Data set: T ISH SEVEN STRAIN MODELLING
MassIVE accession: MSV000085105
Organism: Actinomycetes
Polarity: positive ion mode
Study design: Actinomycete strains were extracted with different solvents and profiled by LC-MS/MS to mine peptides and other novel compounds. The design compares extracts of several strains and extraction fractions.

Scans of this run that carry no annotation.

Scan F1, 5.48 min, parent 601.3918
strong (>30%): 601.3920
medium (5-30%): 599.3813
weak (<5%): 150.0809 164.9171 182.1308 185.1536 187.1483 196.0849 197.1610 199.1666 236.1261 245.1237 248.9238 253.2514 277.0982 281.1378 282.2471 298.9770 309.2891 313.1742 319.0682 321.2507 323.2511 324.2574 331.1056 365.1532 384.1376 391.9657 393.2304 432.7111 446.1677 481.3506 487.2854 489.2715 491.0914 493.1619

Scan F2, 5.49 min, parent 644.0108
strong (>30%): 185.1504 323.2611 324.2636 525.3721
medium (5-30%): 123.0816 133.0972 142.0786 151.0445 177.1010 181.0542 186.1620 207.0958 228.0917 243.2011 247.2500 248.1033 265.1971 272.1632 277.2184 303.0596 309.2694 321.2318 325.2619 331.0599 331.1821 366.2542 425.1909 454.1830 489.1772 517.3048 526.3793 531.3334 599.3536 602.0377 641.3737 644.0062

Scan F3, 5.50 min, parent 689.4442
strong (>30%): 689.4438
medium (5-30%): 323.2545 687.4305
weak (<5%): 140.9914 142.9394 174.0909 185.1521 186.1569 309.2816 321.2503 322.2560 324.2707 325.2584 350.1978 385.1570 561.3201 569.4061 570.4074 575.3495

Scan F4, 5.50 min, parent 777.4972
strong (>30%): 775.4758 777.4930
medium (5-30%): 226.1169 323.2571 657.4557
weak (<5%): 100.0930 115.0857 136.0747 147.0433 253.2269 265.1464 295.1685 297.1712 305.2487 309.2799 324.2593 331.1600 341.2443 369.2255 377.2209 389.1827 396.2222 400.8724 425.1745 506.2595 520.2625 520.2992 527.3209 564.7977 658.4542 773.4547 774.4460

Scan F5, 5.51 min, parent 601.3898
strong (>30%): 185.1522 601.3904
medium (5-30%): 186.1552 323.2570 481.3466 599.3725
weak (<5%): 130.0546 130.1272 133.0801 142.9361 144.0431 153.0451 163.1128 180.8933 183.1443 187.1621 233.1571 241.1361 278.2351 283.1714 309.2822 335.2187 350.1794 356.1347 358.0619 402.9437 482.3579 493.3201

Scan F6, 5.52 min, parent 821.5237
strong (>30%): 821.5228
medium (5-30%): 142.9369 292.8922 323.2585 324.2638 425.1935 539.1292 819.4959
weak (<5%): 133.0871 173.0890 177.1082 185.1554 186.1586 198.0560 211.1327 256.8723 274.8854 293.8960 294.8883 305.2433 307.2459 309.2791 315.9055 321.2389 339.2180 421.1797 426.1945 438.1979 441.1595 520.2963 539.3704 540.1469 569.2970 701.4830 702.4761 703.4802

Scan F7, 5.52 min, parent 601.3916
strong (>30%): 599.3751 601.3906
medium (5-30%): 185.1530 309.2744 481.3501
weak (<5%): 111.0447 169.0989 181.0747 201.0681 211.1359 249.0433 252.0868 323.2544 482.3332

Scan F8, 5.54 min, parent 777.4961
strong (>30%): 777.4971
medium (5-30%): 136.0747 198.1232 226.1182 281.1475 323.2572 657.4512 775.4835
weak (<5%): 115.0864 137.0806 188.0716 227.1174 231.0977 246.1162 249.1648 264.1295 295.1692 309.1815 309.2799 310.2857 321.2408 324.2601 325.2613 344.1679 389.1786 391.1888 391.2144 409.2058 489.2347 490.2363 506.2572 507.2659 520.2759 553.3942 658.4556 659.4521

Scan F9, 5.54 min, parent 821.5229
strong (>30%): 821.5223
medium (5-30%): 142.9382 309.2828 323.2548 324.2626 701.4807 819.5099
weak (<5%): 95.0852 164.1513 167.1028 198.1174 216.0970 221.1404 226.1168 239.1437 292.8941 305.2450 310.2675 321.2389 339.2709 391.0938 392.2265 425.1973 426.2073 431.1548 438.1788 503.2504 541.1051 589.5211 615.8549 702.4913 707.3741 724.3912 749.4667 817.4903

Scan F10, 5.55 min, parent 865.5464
strong (>30%): 865.5517
medium (5-30%): 323.2538 863.5342
weak (<5%): 102.0566 123.1201 136.0759 160.9485 165.1028 175.0992 177.1132 184.8913 201.1408 215.1209 226.1199 228.0977 236.1545 251.0826 274.1279 303.1512 306.2405 309.2747 317.1646 349.2053 363.0919 364.1290 369.0125 373.1606 460.2554 495.2988 552.1729 594.1399 609.0053 745.5093 752.3242 861.5101 863.0876

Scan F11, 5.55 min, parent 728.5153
strong (>30%): 323.2573
medium (5-30%): 133.0870 305.2501 324.2596
weak (<5%): 325.2663

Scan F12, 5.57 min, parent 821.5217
strong (>30%): 821.5217
medium (5-30%): 323.2571 324.2594 819.5168
weak (<5%): 111.0415 136.0761 147.0773 183.1107 184.0715 185.1510 189.1264 199.1563 200.0938 213.1138 226.9833 227.0360 227.1167 259.1138 276.2033 305.2402 309.1894 309.2771 319.2230 325.2698 337.9562 346.1142 379.0570 395.7813 419.2391 495.3108 496.3091 539.3542 591.3273 701.4952 729.0062 734.4638

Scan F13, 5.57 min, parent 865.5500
strong (>30%): 865.5533
medium (5-30%): 323.2581 863.5375
weak (<5%): 128.1181 133.0848 191.0883 223.1442 226.1187 242.1051 242.1481 248.0442 259.1539 265.1165 271.1275 292.2715 307.2560 309.2699 324.2576 325.2695 351.1245 379.0435 386.1906 391.1434 393.2600 453.1331 458.2463 495.3157 517.2026 540.9406 587.1901 655.3534 681.2164 745.5892 751.4263 851.9722 862.5330

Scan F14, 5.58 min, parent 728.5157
strong (>30%): 323.2574
medium (5-30%): 324.2609
weak (<5%): 279.2321 517.2695

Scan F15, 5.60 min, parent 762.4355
strong (>30%): 115.0850 136.0751 226.1222 295.1712 309.1864 321.2517 520.2857 534.2957 607.3157
medium (5-30%): 146.1165 169.0818 179.1495 198.1243 227.1179 229.1435 239.1796 244.1290 286.1292 310.1952 322.2226 323.2470 354.2359 384.2646 386.2594 389.1829 394.1656 495.3141 503.2538 521.3005 522.2899 529.3403 589.3154 593.3826 633.3849 759.4429 760.4609

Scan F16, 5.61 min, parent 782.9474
strong (>30%): 136.0746 226.1199 295.1645 305.2458 520.2777
medium (5-30%): 102.0564 115.0848 137.0786 146.1191 153.1033 198.1204 227.1202 244.1327 249.1588 278.1406 296.1680 306.2457 309.1794 310.1784 323.2576 324.2535 344.1660 372.1553 389.1825 390.1768 401.1922 405.2005 502.2649 503.2559 504.2684 517.2632 521.2791 522.2711 534.2960 539.3730 779.4869

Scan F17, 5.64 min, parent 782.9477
strong (>30%): 115.0854 136.0756 226.1194 295.1662 323.2587 410.2495 503.2578 520.2742
medium (5-30%): 113.0950 138.1008 146.1174 198.1232 227.1263 229.1538 244.1255 275.1047 305.2432 306.2518 309.1806 310.1804 361.1816 371.2454 389.1871 390.1770 390.2690 396.2411 397.2583 405.2186 412.2616 423.2048 517.2559 522.2861 534.2947 535.2934 629.8480 779.5114

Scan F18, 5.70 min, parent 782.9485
strong (>30%): 136.0757 198.1229 226.1194 295.1696 309.1805 520.2703
medium (5-30%): 112.0784 115.0882 132.0996 133.0829 137.0781 146.1173 209.0848 227.1217 244.1284 247.1311 270.1413 276.0431 281.1472 296.1728 305.2423 310.1808 323.2608 360.2056 375.7075 389.1794 396.1402 423.2266 469.2773 503.2523 504.2604 517.2691 521.2766 534.2960 535.2958 553.3928

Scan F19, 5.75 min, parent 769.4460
strong (>30%): 115.0877 136.0750 146.1218 226.1207 309.1800 534.2894 607.3236
medium (5-30%): 147.1210 148.1187 154.0841 198.1239 227.1230 249.1666 265.1212 295.1603 310.1897 330.1694 361.1741 365.2300 389.1679 389.1997 394.1482 398.2968 425.1814 425.2265 437.1679 512.3736 517.2816 520.2692 520.3010 535.3076 590.2983 608.3530 675.4024 744.3940 767.4389

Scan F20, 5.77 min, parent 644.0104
strong (>30%): 100.0892 148.0574 241.0078 274.0509 325.2744 326.2799 375.2112 531.3260 641.3988 642.3908
medium (5-30%): 130.0457 133.0585 137.0467 144.9365 155.0209 157.1181 164.9412 171.1349 177.1349 187.1246 211.1472 230.0895 238.1141 277.2302 279.2153 285.9521 321.2486 327.2712 333.2804 344.3002 358.2062 376.1571 468.2261 483.0316 517.2849 613.3934

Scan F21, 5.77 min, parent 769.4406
strong (>30%): 115.0857 136.0720 146.1171 226.1188 309.1806 517.2646 534.2941 535.2926
medium (5-30%): 119.0505 137.0765 198.1285 249.1614 265.1165 292.1503 295.1566 310.1814 339.2528 344.1674 370.2940 380.2859 389.1819 390.1783 394.1662 398.2849 419.2235 425.1963 437.2350 475.2211 514.5883 518.2752 520.2854 589.2945 607.3021 619.3047 718.3637 767.2913

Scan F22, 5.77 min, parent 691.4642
strong (>30%): 689.4437 691.4548
medium (5-30%): 97.0961 100.0740 120.0813 126.0692 127.0813 133.0885 146.0641 176.0655 203.1032 205.1128 229.1518 236.0812 242.0278 256.1393 259.1074 279.2401 303.1768 305.2302 319.2268 323.2261 363.2549 367.1897 368.1931 387.1761 395.1793 435.2617 464.2502 475.0614 518.2781 561.3442 562.3504 569.3883 589.0732 643.3990

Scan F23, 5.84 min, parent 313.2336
strong (>30%): 313.2350
medium (5-30%): 187.1098
weak (<5%): 96.0784 111.0822 113.0660 116.9953 117.0685 119.0631 128.0676 139.0458 145.0975 147.0048 149.0570 157.0847 159.1085 161.0685 171.1148 176.0638 176.9967 181.0620 186.0901 206.8940 209.1308 212.1024 217.1355 225.0562 230.1414 238.0575 250.1906 257.1054 269.1860 279.0640 280.2400 283.8815 294.2433 297.1121

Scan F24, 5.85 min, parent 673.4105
strong (>30%): 673.4174
medium (5-30%): 107.0610 119.0927 151.1102 180.1963 199.1547 274.1097 275.1960 277.2161 325.2793 326.2799 337.2349 343.2604 670.4510 671.4227
weak (<5%): 137.0367 137.0952 188.0936 189.0869 205.0622 207.0401 217.1408 218.0961 268.1689 274.1424 275.2260 287.0906 290.0446 309.2670 317.0978 319.2161 323.2651 371.1660 490.1938 511.2812 626.2822

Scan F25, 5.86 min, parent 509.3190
strong (>30%): 396.2433
medium (5-30%): 212.0612 350.2090 350.2355 378.2362 397.2474 398.2522
weak (<5%): 267.2006 379.2330

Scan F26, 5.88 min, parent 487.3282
strong (>30%): 102.0527 226.2115
medium (5-30%): 103.0570 109.0997 130.0470 132.0784 132.0988 135.1147 139.1084 144.0631 191.1720 197.0949 197.1255 209.1855 212.1886 227.2137 243.1309 244.2274 310.2354 328.2437 356.2381
weak (<5%): 97.0964 128.0976 153.1243 192.1810 198.1126 215.1380 225.1188 226.1758

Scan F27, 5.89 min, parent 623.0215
strong (>30%): 477.9926 540.0070 558.0194
medium (5-30%): 289.9474 331.9568 333.9576 351.9594 353.9565 393.9720 413.9766 415.9673 455.9862 457.9836 475.9963 541.0033 621.4221
weak (<5%): 125.9933 290.9273 291.9458 352.9458 373.9604 395.9706 478.9857

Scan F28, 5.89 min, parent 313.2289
strong (>30%): 313.2296
medium (5-30%): 110.0411 117.0576 135.1070 175.9929 187.9352 209.1185 216.8657 225.0350 230.1486 230.1933 231.1389 273.1104 283.1662 292.9792 294.2491 305.1585 309.1341 311.1760
weak (<5%): 243.0815 282.0104

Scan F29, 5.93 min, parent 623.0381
strong (>30%): 477.9869 540.0016 558.0132
medium (5-30%): 204.9715 287.9492 289.9451 290.9255 291.9383 311.9467 331.9576 351.9639 353.9545 393.9687 395.9671 413.9759 415.9726 455.9861 457.9816 475.9950 541.0083
weak (<5%): 125.9930 352.9443 371.9669 373.9666 414.9748 416.9582 478.9829 621.4152

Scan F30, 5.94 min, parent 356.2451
strong (>30%): 327.0839
medium (5-30%): 286.0414 301.0723 313.0664 315.0820 328.0936 342.1051 343.1065
weak (<5%): 299.0682 302.0645

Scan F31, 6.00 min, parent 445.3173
strong (>30%): 120.0747 122.0566 130.0934 132.0985 136.0658 137.0396 150.1342 153.0436 158.0971 176.9699 178.9785 182.0406 185.0386 197.1265 197.1555 208.9504 213.1257 227.1080 236.1016 240.0085 241.0272 245.1132 252.0279 268.1036 293.0752 294.2943 295.1903 306.2469 307.0323 349.1927 349.2325 351.0533 373.1645 401.1938 437.1711 443.3118

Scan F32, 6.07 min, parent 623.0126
strong (>30%): 477.9896 540.0057 558.0125
medium (5-30%): 245.9431 269.9526 287.9477 289.9505 290.9234 291.9491 311.9564 329.9682 331.9516 331.9694 333.9593 351.9572 352.9560 353.9569 393.9727 395.9656 413.9854 415.9704 455.8967 455.9906 457.9808 475.9001 475.9847 477.8781 477.9158 478.9711 539.8639 539.9094 541.0133 557.9128 621.4191
weak (<5%): 125.9919 393.8728

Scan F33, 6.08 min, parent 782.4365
strong (>30%): 146.1135 226.1121 309.1725 534.2780
medium (5-30%): 115.0814 133.0893 136.0709 142.9170 160.1088 165.0477 198.1159 227.1147 249.1450 277.2047 310.1809 322.2437 324.2455 343.1972 344.1485 361.1783 370.2977 372.1464 379.1379 389.1718 389.2520 390.1863 398.2821 511.1950 517.2520 518.2545 535.2650 539.2812 591.9392 716.4516 720.9405 779.3978

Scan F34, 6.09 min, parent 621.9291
strong (>30%): 477.9991 540.0176
medium (5-30%): 269.9412 287.9581 289.9504 329.9610 331.9608 351.9661 393.9234 393.9792 413.9872 415.9806 455.9967 457.9812 475.9648 476.0041 477.9350 479.0032 540.9508 541.0242 558.0275
weak (<5%): 125.9937 291.9412 331.9107 333.9530 352.9580 373.9724 559.0286

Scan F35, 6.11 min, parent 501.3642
strong (>30%): 102.0602 240.2459
medium (5-30%): 132.1079 135.1241 197.1385 205.2030 223.2178 240.2065 241.2502 243.1501 342.2901
weak (<5%): 103.0627 223.1827 342.2312 342.2508

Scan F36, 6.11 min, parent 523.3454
strong (>30%): 410.2592 523.3466
medium (5-30%): 212.0552 392.2483 411.2639

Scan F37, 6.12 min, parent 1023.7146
strong (>30%): 410.2596 523.3698
medium (5-30%): 392.2510 392.2893 410.1492 410.1780 411.2652 524.2351 524.3320 524.3881 524.4436 525.3436 525.3732 525.4224
weak (<5%): 524.1466

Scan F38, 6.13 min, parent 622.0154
strong (>30%): 394.0000 478.0325 539.8950 539.9613 540.0513 558.0557
medium (5-30%): 287.9691 289.9791 330.0051 331.9709 331.9956 351.9827 352.0095 373.9897 393.8737 393.9519 413.9468 414.0207 415.9995 455.9256 455.9729 456.0416 458.0157 475.8945 475.9540 476.0209 476.0551 477.8544 477.8986 477.9565 541.0480 541.0718 557.8581 557.9070 557.9688 558.0958

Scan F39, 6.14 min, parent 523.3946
strong (>30%): 410.2029 410.3015 411.3142 523.3881
medium (5-30%): 170.0486 170.0659 195.1701 212.0302 212.0669 281.2444 364.2237 364.2818 392.1352 392.1696 392.2394 392.2931 410.1642 411.1425 411.1814 411.2287 411.2611 412.2491
weak (<5%): 227.1897 245.0898 265.1544 285.1534 364.1899 393.1603

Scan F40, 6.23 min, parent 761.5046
strong (>30%): 761.5084
medium (5-30%): 307.2641
weak (<5%): 105.0727 109.1018 121.1042 130.0621 133.0828 133.9933 136.0755 161.1377 173.1221 184.0249 217.1622 226.1202 227.1225 262.2452 264.0393 307.3016 308.2712 309.2667 326.1323 331.2193 367.1593 385.2013 385.2397 394.1230 395.2764 397.2840 438.2864 439.3118 460.2725 473.2623 758.4733 759.4283 759.4837 759.5590
